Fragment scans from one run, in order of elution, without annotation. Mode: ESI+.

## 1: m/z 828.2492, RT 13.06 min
strong (>30%): 166.040
medium (5-30%): 125.024 162.050 163.042 164.083 165.054 166.072 167.043 168.094 169.087 172.918 495.093 521.979 538.206 552.132 607.175 622.225 664.221 685.189 686.188 688.217 689.214

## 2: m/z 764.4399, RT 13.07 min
strong (>30%): 102.110
medium (5-30%): 87.031 97.059 100.095 101.055 101.076 102.085 103.113 177.088 226.039 247.149 415.200 422.858 443.906 537.302 551.240 552.240 607.273 663.329 701.438 708.315 762.405

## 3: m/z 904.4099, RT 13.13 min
strong (>30%): 242.198
medium (5-30%): 123.071 176.038 234.096 238.020 240.153 241.092 241.127 242.094 243.852 245.869 254.981 407.664 413.803 430.757 552.150 607.178 608.189 663.223 664.287 685.186 904.423

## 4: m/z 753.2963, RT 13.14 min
strong (>30%): 685.317 686.322
medium (5-30%): 88.100 90.079 117.073 203.091 208.097 226.915 227.924 276.894 277.890 362.867 389.170 514.914 551.341 607.289 609.287 663.333 685.198 700.793 703.319 749.354

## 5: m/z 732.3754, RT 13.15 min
strong (>30%): 687.327 688.332
medium (5-30%): 111.099 158.933 226.913 311.989 353.212 388.833 411.044 437.802 457.772 466.223 478.144 565.437 589.413 607.279 663.345 664.335 686.320 687.394 687.431 689.326

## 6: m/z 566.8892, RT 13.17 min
strong (>30%): 158.966 226.951
medium (5-30%): 79.059 90.975 111.122 134.090 159.968 162.049 226.874 226.982 227.955 233.127 276.941 294.928 295.917 296.020 299.302 310.298 362.922 447.884 523.413 523.477

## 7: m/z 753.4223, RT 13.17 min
strong (>30%): 685.439 686.439
medium (5-30%): 88.114 90.093 158.969 164.013 226.859 226.953 243.944 270.982 276.935 346.927 362.922 378.924 465.216 480.772 533.812 551.317 571.762 685.541 687.426 687.436

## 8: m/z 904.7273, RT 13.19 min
strong (>30%): 242.285
medium (5-30%): 158.967 226.951 240.123 243.286 244.288 247.163 362.926 430.915 498.898 551.324 552.361 566.891 607.391 608.396 663.453 664.454 702.863 904.714
weak (<5%): 241.109 244.162 289.901

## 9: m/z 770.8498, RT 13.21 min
strong (>30%): 226.953 362.924 430.913
medium (5-30%): 90.979 110.073 111.093 158.964 195.004 200.982 227.953 234.902 294.937 327.274 331.032 362.989 431.917 445.228 498.899 566.886 570.868 686.475 767.534

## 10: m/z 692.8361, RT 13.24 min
strong (>30%): 226.952 549.490
medium (5-30%): 110.114 121.084 158.964 216.923 218.917 251.896 289.898 352.900 362.925 410.848 422.892 437.197 454.903 495.271 550.497 551.496 552.502 554.497 608.397 663.450

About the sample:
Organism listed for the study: Homo sapiens
MS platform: maXis
Preparation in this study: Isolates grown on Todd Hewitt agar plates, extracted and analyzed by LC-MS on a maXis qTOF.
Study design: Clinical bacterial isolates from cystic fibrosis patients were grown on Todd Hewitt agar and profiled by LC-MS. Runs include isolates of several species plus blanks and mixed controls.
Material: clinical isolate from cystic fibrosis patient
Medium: Todd Hewitt agar
Data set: CF Strains Todd Hewitt Agar
Keywords: Cystic fibrosis, bacterial isolates
Accession: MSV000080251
